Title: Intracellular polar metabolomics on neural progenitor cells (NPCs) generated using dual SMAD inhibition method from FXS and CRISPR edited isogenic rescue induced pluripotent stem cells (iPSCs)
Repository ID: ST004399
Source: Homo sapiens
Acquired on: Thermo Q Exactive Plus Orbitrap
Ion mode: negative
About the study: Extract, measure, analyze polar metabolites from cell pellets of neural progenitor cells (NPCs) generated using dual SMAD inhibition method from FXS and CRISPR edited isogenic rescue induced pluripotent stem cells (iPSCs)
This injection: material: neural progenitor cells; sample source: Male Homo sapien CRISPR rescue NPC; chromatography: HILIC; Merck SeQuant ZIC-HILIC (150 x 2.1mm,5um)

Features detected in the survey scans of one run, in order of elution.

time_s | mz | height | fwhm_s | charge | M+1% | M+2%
352 | 79.956 | 2.2e5 | 10 | - | - | -
352 | 302.052 | 1.3e5 | 7 | - | - | -
352 | 146.024 | 1.2e5 | 59 | - | - | -
352 | 330.167 | 8.8e4 | 18 | - | - | -
352 | 135.011 | 8.6e4 | 9 | - | - | -
352 | 141.066 | 8.1e4 | 44 | - | - | -
352 | 441.166 | 2.9e5 | 10 | 1 | 18 | -
352 | 384.145 | 2.2e5 | 7 | - | - | -
352 | 428.134 | 9.7e4 | 10 | - | - | -
353 | 126.018 | 7.2e5 | 17 | - | - | -
353 | 86.023 | 4.0e5 | 51 | - | - | -
353 | 96.008 | 2.0e5 | 31 | - | - | -
353 | 110.043 | 1.4e5 | 21 | - | - | -
353 | 115.050 | 1.3e5 | 17 | - | - | -
353 | 153.030 | 1.3e5 | 47 | - | - | -
353 | 98.035 | 1.2e5 | 17 | - | - | -
353 | 146.038 | 8.9e4 | 6 | - | - | -
353 | 315.069 | 7.7e4 | 13 | - | - | -
355 | 94.983 | 1.4e5 | 6 | - | - | -
355 | 419.043 | 9.0e4 | 10 | - | - | -
355 | 237.056 | 8.6e4 | 6 | - | - | -
355 | 336.058 | 7.4e4 | 12 | - | - | -
355 | 549.014 | 8.9e4 | 11 | - | - | -
355 | 302.001 | 7.5e4 | 11 | - | - | -
356 | 176.001 | 2.4e5 | 16 | - | - | -
356 | 146.039 | 2.1e5 | 4 | - | - | -
356 | 70.028 | 2.0e5 | 20 | - | - | -
356 | 221.060 | 1.1e5 | 27 | - | - | -
356 | 139.039 | 9.3e4 | 84 | - | - | -
356 | 72.044 | 8.4e4 | 11 | - | - | -
356 | 190.035 | 7.5e4 | 7 | - | - | -
358 | 133.051 | 7.5e5 | 10 | - | - | -
358 | 104.034 | 4.9e5 | 17 | - | - | -
358 | 199.072 | 3.6e5 | 21 | - | - | -
358 | 214.073 | 3.0e5 | 23 | - | - | -
358 | 150.030 | 2.2e5 | 44 | - | - | -
358 | 156.056 | 2.1e5 | 16 | - | - | -
358 | 76.003 | 1.9e5 | 10 | - | - | -
358 | 139.050 | 1.8e5 | 54 | - | - | -
358 | 193.072 | 1.6e5 | 56 | - | - | -
358 | 176.082 | 1.2e5 | 14 | - | - | -
358 | 188.093 | 1.2e5 | 16 | - | - | -
358 | 242.104 | 1.1e5 | 60 | - | - | -
358 | 182.046 | 1.1e5 | 24 | - | - | -
358 | 172.070 | 1.0e5 | 16 | - | - | -
358 | 140.045 | 1.0e5 | 32 | - | - | -
358 | 172.051 | 1.0e5 | 9 | - | - | -
358 | 215.093 | 9.3e4 | 74 | - | - | -
358 | 165.066 | 8.7e4 | 19 | - | - | -
359 | 101.023 | 8.2e5 | 18 | - | - | -
359 | 161.082 | 1.9e5 | 24 | - | - | -
359 | 97.039 | 1.9e5 | 17 | - | - | -
359 | 94.003 | 1.8e5 | 14 | - | - | -
359 | 152.045 | 1.7e5 | 60 | - | - | -
359 | 120.019 | 1.5e5 | 17 | - | - | -
359 | 173.056 | 1.5e5 | 19 | - | - | -
359 | 164.082 | 1.5e5 | 24 | - | - | -
359 | 148.014 | 1.2e5 | 99 | - | - | -
359 | 147.042 | 1.1e5 | 19 | - | - | -
359 | 108.032 | 9.1e4 | 14 | - | - | -
359 | 162.041 | 7.9e4 | 52 | - | - | -
359 | 320.062 | 3.4e5 | 18 | 1 | 13 | 7
359 | 567.012 | 1.9e5 | 10 | 1 | 27 | 25
360 | 338.073 | 7.5e5 | 16 | 1 | 17 | 2
360 | 320.011 | 5.4e5 | 14 | 1 | 11 | 12
360 | 84.044 | 4.8e5 | 17 | - | - | -
360 | 122.071 | 7.5e4 | 9 | - | - | -
361 | 406.127 | 2.3e5 | 12 | 1 | 18 | 6
362 | 189.040 | 2.9e5 | 17 | - | - | -
362 | 267.066 | 1.7e5 | 64 | - | - | -
362 | 92.974 | 9.2e4 | 10 | - | - | -
362 | 155.082 | 8.2e4 | 17 | - | - | -
363 | 242.078 | 4.7e5 | 16 | - | - | -
363 | 203.067 | 3.4e5 | 19 | - | - | -
363 | 79.956 | 2.0e5 | 7 | - | - | -
363 | 109.028 | 1.2e5 | 67 | - | - | -
363 | 126.055 | 1.1e5 | 96 | - | - | -
363 | 137.071 | 8.6e4 | 34 | - | - | -
364 | 315.081 | 9.9e4 | 10 | 1 | 11 | -
365 | 133.051 | 5.8e5 | 6 | - | - | -
365 | 397.989 | 4.0e5 | 14 | 1 | 24 | -
365 | 117.045 | 9.4e4 | 10 | - | - | -
366 | 161.008 | 9.1e4 | 20 | - | - | -
366 | 102.018 | 9.1e4 | 22 | - | - | -
368 | 101.023 | 8.5e5 | 7 | - | - | -
368 | 167.034 | 9.0e4 | 14 | - | - | -
369 | 218.103 | 1.9e5 | 80 | - | - | -
369 | 135.029 | 1.6e5 | 14 | - | - | -
369 | 74.992 | 8.5e4 | 14 | - | - | -
369 | 114.935 | 7.6e4 | 27 | - | - | -
370 | 131.035 | 5.6e5 | 7 | - | - | -
370 | 133.051 | 4.8e5 | 7 | - | - | -
372 | 113.034 | 3.8e5 | 19 | - | - | -
372 | 155.045 | 1.2e5 | 23 | - | - | -
372 | 221.082 | 9.2e4 | 17 | - | - | -
372 | 149.035 | 7.8e4 | 6 | - | - | -
373 | 101.023 | 7.3e5 | 7 | - | - | -
373 | 108.995 | 5.0e5 | 19 | - | - | -
373 | 116.927 | 3.6e5 | 70 | - | - | -
373 | 137.986 | 1.1e5 | 73 | - | - | -
374 | 243.062 | 4.7e5 | 15 | - | - | -
375 | 193.090 | 7.8e4 | 27 | - | - | -
376 | 106.980 | 6.7e5 | 62 | - | - | -
376 | 157.024 | 5.0e5 | 16 | - | - | -
376 | 79.956 | 1.9e5 | 10 | - | - | -
376 | 150.041 | 1.4e5 | 29 | - | - | -
376 | 458.182 | 1.3e5 | 34 | - | - | -
376 | 98.035 | 8.1e4 | 9 | - | - | -
376 | 127.075 | 8.1e4 | 27 | - | - | -
378 | 94.976 | 1.7e5 | 11 | - | - | -
378 | 233.078 | 9.9e4 | 15 | - | - | -
379 | 370.869 | 1.7e5 | 36 | 1 | 30 | -
379 | 210.931 | 1.4e5 | 60 | - | - | -
379 | 192.022 | 1.0e5 | 17 | - | - | -
379 | 172.949 | 8.0e4 | 10 | - | - | -
379 | 310.902 | 5.6e5 | 53 | - | - | -
380 | 192.033 | 6.1e5 | 24 | - | - | -
380 | 194.905 | 4.3e5 | 66 | - | - | -
380 | 208.934 | 2.9e5 | 57 | - | - | -
380 | 194.939 | 2.9e5 | 40 | - | - | -
380 | 365.999 | 1.9e5 | 20 | 1 | 11 | -
380 | 311.902 | 1.3e5 | 33 | - | - | -
380 | 312.899 | 1.1e5 | 30 | - | - | -
380 | 288.909 | 8.6e4 | 33 | - | - | -
380 | 155.035 | 7.5e4 | 6 | - | - | -
380 | 187.108 | 7.4e4 | 6 | - | - | -
382 | 94.982 | 1.5e5 | 11 | - | - | -
382 | 336.899 | 8.1e4 | 60 | 1 | 17 | -
383 | 339.200 | 2.3e5 | 64 | - | - | -
383 | 256.059 | 1.1e5 | 19 | - | - | -
383 | 174.022 | 1.0e5 | 32 | - | - | -
383 | 366.051 | 9.3e4 | 20 | 1 | 10 | -
383 | 133.991 | 8.6e4 | 26 | - | - | -
383 | 207.044 | 8.3e4 | 22 | - | - | -
383 | 384.061 | 8.2e4 | 22 | - | - | -
385 | 311.169 | 5.9e5 | 65 | - | - | -
385 | 325.184 | 5.3e5 | 67 | - | - | -
385 | 286.912 | 1.6e5 | 53 | - | - | -
385 | 173.056 | 1.6e5 | 19 | - | - | -
385 | 129.055 | 1.4e5 | 108 | - | - | -
385 | 130.022 | 1.4e5 | 34 | - | - | -
385 | 134.972 | 1.1e5 | 39 | - | - | -
386 | 152.995 | 4.8e5 | 17 | - | - | -
386 | 94.003 | 2.1e5 | 24 | - | - | -
386 | 199.170 | 1.9e5 | 106 | - | - | -
386 | 148.062 | 1.6e5 | 47 | - | - | -
386 | 112.050 | 1.5e5 | 107 | - | - | -
386 | 167.057 | 1.1e5 | 96 | - | - | -
386 | 313.931 | 9.2e4 | 32 | - | - | -
388 | 133.051 | 7.8e5 | 9 | - | - | -
388 | 108.019 | 4.8e5 | 11 | - | - | -
388 | 125.034 | 3.3e5 | 43 | - | - | -
388 | 146.054 | 1.6e5 | 26 | - | - | -
388 | 156.056 | 1.5e5 | 17 | - | - | -
388 | 203.093 | 1.3e5 | 16 | - | - | -
388 | 199.073 | 1.2e5 | 34 | - | - | -
388 | 135.019 | 1.1e5 | 57 | - | - | -
388 | 176.046 | 1.0e5 | 20 | - | - | -
388 | 158.035 | 1.0e5 | 16 | - | - | -
388 | 188.093 | 1.0e5 | 19 | - | - | -
388 | 217.072 | 9.9e4 | 6 | - | - | -
388 | 177.041 | 9.9e4 | 54 | - | - | -
388 | 187.073 | 9.9e4 | 11 | - | - | -
388 | 74.992 | 8.7e4 | 11 | - | - | -
388 | 218.068 | 7.9e4 | 10 | - | - | -
388 | 174.041 | 7.8e4 | 11 | - | - | -
388 | 255.132 | 7.5e4 | 10 | - | - | -
389 | 297.153 | 2.5e5 | 67 | - | - | -
389 | 137.939 | 1.3e5 | 56 | - | - | -
389 | 312.172 | 1.3e5 | 60 | - | - | -
389 | 158.071 | 1.1e5 | 27 | - | - | -
389 | 100.984 | 1.1e5 | 92 | - | - | -
389 | 203.057 | 1.1e5 | 29 | - | - | -
389 | 117.054 | 8.1e4 | 11 | - | - | -
389 | 149.035 | 7.8e4 | 6 | - | - | -
391 | 290.037 | 3.2e5 | 14 | - | - | -
391 | 110.974 | 2.2e5 | 67 | - | - | -
391 | 326.188 | 1.2e5 | 63 | - | - | -
391 | 144.066 | 1.1e5 | 103 | - | - | -
391 | 151.061 | 1.0e5 | 19 | - | - | -
391 | 176.082 | 8.0e4 | 16 | - | - | -
391 | 170.081 | 7.9e4 | 20 | - | - | -
391 | 154.061 | 7.6e4 | 21 | - | - | -
392 | 292.892 | 8.2e5 | 54 | - | - | -
392 | 282.085 | 4.8e5 | 14 | - | - | -
392 | 178.061 | 1.2e5 | 23 | - | - | -
392 | 154.086 | 1.0e5 | 64 | - | - | -
392 | 133.991 | 9.3e4 | 34 | - | - | -
392 | 328.964 | 8.7e4 | 32 | - | - | -
392 | 172.949 | 7.9e4 | 11 | - | - | -
392 | 294.888 | 1.2e5 | 30 | - | - | -
393 | 293.891 | 1.8e5 | 34 | 1 | 7 | -
393 | 94.976 | 1.6e5 | 7 | - | - | -
393 | 361.091 | 7.6e4 | 24 | - | - | -
395 | 94.992 | 1.7e5 | 40 | - | - | -
395 | 279.099 | 1.0e5 | 29 | - | - | -
396 | 360.087 | 5.1e5 | 23 | - | - | -
396 | 140.985 | 4.3e5 | 59 | - | - | -
396 | 187.097 | 3.2e5 | 13 | - | - | -
396 | 175.024 | 8.5e4 | 10 | - | - | -
398 | 254.015 | 1.6e5 | 51 | - | - | -
398 | 114.049 | 7.7e4 | 11 | - | - | -
399 | 158.045 | 4.6e5 | 21 | - | - | -
399 | 99.007 | 4.6e5 | 50 | - | - | -
399 | 251.101 | 9.9e4 | 7 | - | - | -
399 | 255.110 | 7.9e4 | 26 | - | - | -
399 | 115.014 | 7.4e4 | 10 | - | - | -
401 | 96.976 | 8.5e5 | 52 | - | - | -
401 | 121.040 | 7.2e5 | 59 | - | - | -
401 | 133.051 | 6.1e5 | 10 | - | - | -
401 | 79.956 | 2.0e5 | 39 | - | - | -
401 | 114.051 | 1.8e5 | 13 | - | - | -
401 | 138.030 | 1.5e5 | 16 | - | - | -
401 | 135.066 | 1.3e5 | 16 | - | - | -
401 | 302.136 | 1.1e5 | 22 | 1 | 10 | -
401 | 221.154 | 9.2e4 | 57 | - | - | -
401 | 122.071 | 7.9e4 | 14 | - | - | -
401 | 447.155 | 1.7e5 | 10 | 1 | 18 | -
402 | 128.009 | 2.2e5 | 13 | - | - | -
402 | 203.093 | 1.4e5 | 37 | - | - | -
402 | 440.171 | 1.3e5 | 23 | 1 | 16 | -
402 | 226.073 | 1.0e5 | 33 | - | - | -
402 | 165.066 | 9.1e4 | 50 | - | - | -
402 | 103.002 | 8.7e4 | 33 | - | - | -
402 | 317.112 | 8.0e4 | 17 | - | - | -
403 | 288.021 | 4.2e5 | 13 | - | - | -
403 | 293.176 | 3.2e5 | 80 | 1 | 18 | -
403 | 190.035 | 1.6e5 | 87 | - | - | -
403 | 166.017 | 1.5e5 | 73 | - | - | -
403 | 145.061 | 1.2e5 | 26 | - | - | -
403 | 99.044 | 1.1e5 | 104 | - | - | -
403 | 138.055 | 7.6e4 | 66 | - | - | -
404 | 291.102 | 1.3e5 | 23 | - | - | -
404 | 238.108 | 9.5e4 | 84 | - | - | -
405 | 152.001 | 5.9e5 | 67 | - | - | -
405 | 97.028 | 4.4e5 | 107 | - | - | -
405 | 187.108 | 2.5e5 | 14 | - | - | -
405 | 135.970 | 2.5e5 | 100 | - | - | -
405 | 94.976 | 1.9e5 | 17 | - | - | -
405 | 135.011 | 1.7e5 | 57 | - | - | -
405 | 376.119 | 1.7e5 | 11 | - | - | -
405 | 203.013 | 1.1e5 | 21 | - | - | -
405 | 354.083 | 1.1e5 | 13 | - | - | -
405 | 185.111 | 9.4e4 | 82 | - | - | -
405 | 172.969 | 8.8e4 | 41 | - | - | -
405 | 155.045 | 7.4e4 | 21 | - | - | -
405 | 406.903 | 3.5e5 | 62 | 1 | 34 | -
405 | 484.880 | 8.3e4 | 41 | 1 | 30 | 18
406 | 140.071 | 2.2e5 | 96 | - | - | -
406 | 139.006 | 2.2e5 | 54 | - | - | -
406 | 391.155 | 1.9e5 | 16 | - | - | -
406 | 200.023 | 1.6e5 | 17 | - | - | -
406 | 163.039 | 1.5e5 | 19 | - | - | -
406 | 114.058 | 1.5e5 | 13 | - | - | -
406 | 205.072 | 1.2e5 | 72 | - | - | -
406 | 100.003 | 1.1e5 | 43 | - | - | -
406 | 119.049 | 1.1e5 | 11 | - | - | -
406 | 178.061 | 9.9e4 | 7 | - | - | -
406 | 154.061 | 9.5e4 | 9 | - | - | -
406 | 188.093 | 9.3e4 | 10 | - | - | -
406 | 334.108 | 8.1e4 | 10 | 1 | 21 | -
408 | 96.984 | 3.1e5 | 107 | - | - | -
408 | 265.148 | 2.1e5 | 63 | - | - | -
408 | 367.118 | 2.1e5 | 33 | 1 | 18 | 10
408 | 432.009 | 2.0e5 | 14 | 1 | 23 | 8
408 | 413.999 | 1.6e5 | 14 | 1 | 21 | -
408 | 168.049 | 7.8e4 | 26 | - | - | -
408 | 74.991 | 7.7e4 | 9 | - | - | -
408 | 383.123 | 5.9e5 | 13 | 1 | 20 | 2
409 | 133.050 | 5.2e5 | 6 | - | - | -
409 | 202.048 | 4.1e5 | 17 | - | - | -
409 | 135.044 | 3.8e5 | 43 | - | - | -
409 | 235.121 | 1.8e5 | 84 | - | - | -
409 | 227.104 | 1.2e5 | 43 | - | - | -
409 | 196.028 | 1.2e5 | 24 | - | - | -
409 | 136.990 | 9.5e4 | 52 | - | - | -
409 | 150.055 | 9.5e4 | 19 | - | - | -
409 | 405.105 | 8.9e4 | 13 | 1 | 19 | -
409 | 140.045 | 8.0e4 | 7 | - | - | -
411 | 77.968 | 4.2e5 | 165 | - | - | -
411 | 94.992 | 1.7e5 | 10 | - | - | -
411 | 204.088 | 1.6e5 | 29 | - | - | -
411 | 148.062 | 1.2e5 | 34 | - | - | -
411 | 176.082 | 1.2e5 | 7 | - | - | -
411 | 182.046 | 1.2e5 | 6 | - | - | -
411 | 162.030 | 1.0e5 | 11 | - | - | -
411 | 142.040 | 1.0e5 | 6 | - | - | -
411 | 218.068 | 8.9e4 | 7 | - | - | -
411 | 157.086 | 8.5e4 | 77 | - | - | -
411 | 111.044 | 8.2e4 | 23 | - | - | -
411 | 107.049 | 7.8e4 | 7 | - | - | -
411 | 134.060 | 7.6e4 | 14 | - | - | -
411 | 118.003 | 7.5e4 | 31 | - | - | -
412 | 174.040 | 1.0e5 | 21 | - | - | -
412 | 209.030 | 8.3e4 | 11 | - | - | -
412 | 242.041 | 7.4e4 | 17 | - | - | -
413 | 105.018 | 2.6e5 | 29 | - | - | -
414 | 233.924 | 3.3e5 | 55 | 1 | 11 | -
414 | 259.130 | 1.4e5 | 16 | - | - | -
415 | 234.921 | 2.3e5 | 54 | - | - | -
415 | 94.976 | 1.9e5 | 11 | - | - | -
415 | 94.971 | 8.6e4 | 7 | - | - | -
416 | 131.035 | 6.3e5 | 7 | - | - | -
416 | 133.051 | 4.4e5 | 7 | - | - | -
416 | 156.943 | 3.1e5 | 62 | - | - | -
416 | 90.970 | 2.7e5 | 97 | - | - | -
416 | 132.019 | 1.2e5 | 23 | - | - | -
416 | 89.013 | 1.2e5 | 23 | - | - | -
416 | 191.093 | 1.1e5 | 9 | - | - | -
416 | 169.051 | 1.0e5 | 21 | - | - | -
416 | 195.050 | 7.5e4 | 9 | - | - | -
416 | 213.077 | 7.5e4 | 21 | - | - | -
418 | 174.954 | 7.8e5 | 66 | - | - | -
418 | 120.065 | 5.4e5 | 99 | - | - | -
418 | 155.946 | 4.6e5 | 66 | - | - | -
418 | 121.028 | 2.4e5 | 94 | - | - | -
418 | 156.056 | 1.3e5 | 23 | - | - | -
418 | 170.046 | 8.7e4 | 9 | - | - | -
418 | 182.046 | 8.5e4 | 11 | - | - | -
418 | 185.046 | 7.6e4 | 23 | - | - | -
418 | 172.051 | 7.4e4 | 11 | - | - | -
419 | 174.961 | 2.0e5 | 62 | - | - | -
419 | 222.044 | 1.3e5 | 23 | - | - | -
419 | 142.040 | 9.9e4 | 7 | - | - | -
419 | 207.066 | 7.5e4 | 13 | - | - | -
419 | 540.189 | 8.8e4 | 16 | 1 | 23 | -
421 | 91.029 | 8.1e5 | 4 | - | - | -
421 | 360.087 | 2.1e5 | 11 | - | - | -
421 | 165.018 | 1.4e5 | 67 | - | - | -
422 | 133.051 | 5.6e5 | 6 | - | - | -
422 | 78.965 | 3.8e5 | 125 | - | - | -
422 | 94.003 | 1.6e5 | 10 | - | - | -
422 | 108.055 | 1.6e5 | 24 | - | - | -
422 | 200.093 | 1.5e5 | 26 | - | - | -
422 | 146.054 | 1.3e5 | 10 | - | - | -
422 | 158.035 | 9.8e4 | 11 | - | - | -
422 | 135.019 | 9.5e4 | 9 | - | - | -
422 | 110.043 | 9.1e4 | 11 | - | - | -
422 | 126.018 | 8.9e4 | 23 | - | - | -
422 | 199.062 | 8.0e4 | 11 | - | - | -
422 | 360.130 | 1.1e5 | 13 | 1 | 15 | -
422 | 228.099 | 8.0e4 | 13 | - | - | -
423 | 169.097 | 3.6e5 | 67 | - | - | -
423 | 216.098 | 3.6e5 | 17 | - | - | -
423 | 94.991 | 1.5e5 | 14 | - | - | -
423 | 103.002 | 8.9e4 | 13 | - | - | -
425 | 91.029 | 5.2e5 | 4 | - | - | -
425 | 206.030 | 2.8e5 | 24 | - | - | -
425 | 193.090 | 1.4e5 | 31 | - | - | -
425 | 175.024 | 1.3e5 | 21 | - | - | -
426 | 124.006 | 1.5e5 | 39 | - | - | -
426 | 268.104 | 9.8e4 | 10 | - | - | -
426 | 154.959 | 7.5e4 | 34 | - | - | -
428 | 148.990 | 2.9e5 | 13 | - | - | -
428 | 206.103 | 2.5e5 | 16 | - | - | -
428 | 123.901 | 1.6e5 | 93 | - | - | -
428 | 164.038 | 1.5e5 | 26 | - | - | -
428 | 327.057 | 1.2e5 | 17 | - | - | -
428 | 349.162 | 1.2e5 | 11 | 1 | 13 | -
428 | 103.998 | 1.2e5 | 86 | - | - | -
428 | 417.188 | 1.1e5 | 11 | 1 | 18 | -
428 | 372.151 | 1.1e5 | 9 | 1 | 10 | -
428 | 171.102 | 1.0e5 | 104 | - | - | -
428 | 175.072 | 1.0e5 | 14 | - | - | -
428 | 417.155 | 9.4e4 | 13 | - | - | -
428 | 178.072 | 8.7e4 | 37 | - | - | -
428 | 197.092 | 8.4e4 | 17 | - | - | -
428 | 177.033 | 8.4e4 | 17 | - | - | -
428 | 332.146 | 8.2e4 | 21 | - | - | -
428 | 205.082 | 7.5e4 | 7 | - | - | -
428 | 348.087 | 3.3e5 | 11 | 1 | 22 | 4
428 | 298.990 | 7.9e4 | 13 | - | - | -
429 | 91.029 | 8.5e5 | 10 | - | - | -
429 | 87.007 | 8.0e5 | 108 | - | - | -
429 | 133.051 | 5.8e5 | 7 | - | - | -
429 | 93.033 | 5.8e5 | 82 | - | - | -
429 | 141.018 | 4.9e5 | 56 | - | - | -
429 | 190.072 | 3.5e5 | 11 | - | - | -
429 | 366.109 | 2.7e5 | 9 | - | - | -
429 | 95.012 | 2.1e5 | 9 | - | - | -
429 | 212.094 | 1.9e5 | 20 | - | - | -
429 | 315.094 | 1.9e5 | 13 | 1 | 4 | -
429 | 94.003 | 1.8e5 | 9 | - | - | -
429 | 152.045 | 1.6e5 | 26 | - | - | -
429 | 138.030 | 1.3e5 | 26 | - | - | -
429 | 221.012 | 1.2e5 | 12 | - | - | -
429 | 242.052 | 1.2e5 | 11 | - | - | -
429 | 178.061 | 1.1e5 | 24 | - | - | -
429 | 294.066 | 1.1e5 | 10 | - | - | -
429 | 203.056 | 1.1e5 | 21 | - | - | -
429 | 155.009 | 1.0e5 | 13 | - | - | -
429 | 199.073 | 1.0e5 | 10 | - | - | -
429 | 162.030 | 1.0e5 | 23 | - | - | -
429 | 154.061 | 8.7e4 | 16 | - | - | -
429 | 132.029 | 8.6e4 | 9 | - | - | -
429 | 166.050 | 8.5e4 | 63 | - | - | -
429 | 172.969 | 8.1e4 | 21 | - | - | -
429 | 170.046 | 8.1e4 | 7 | - | - | -
429 | 215.056 | 8.0e4 | 23 | - | - | -
429 | 280.979 | 7.7e4 | 10 | - | - | -
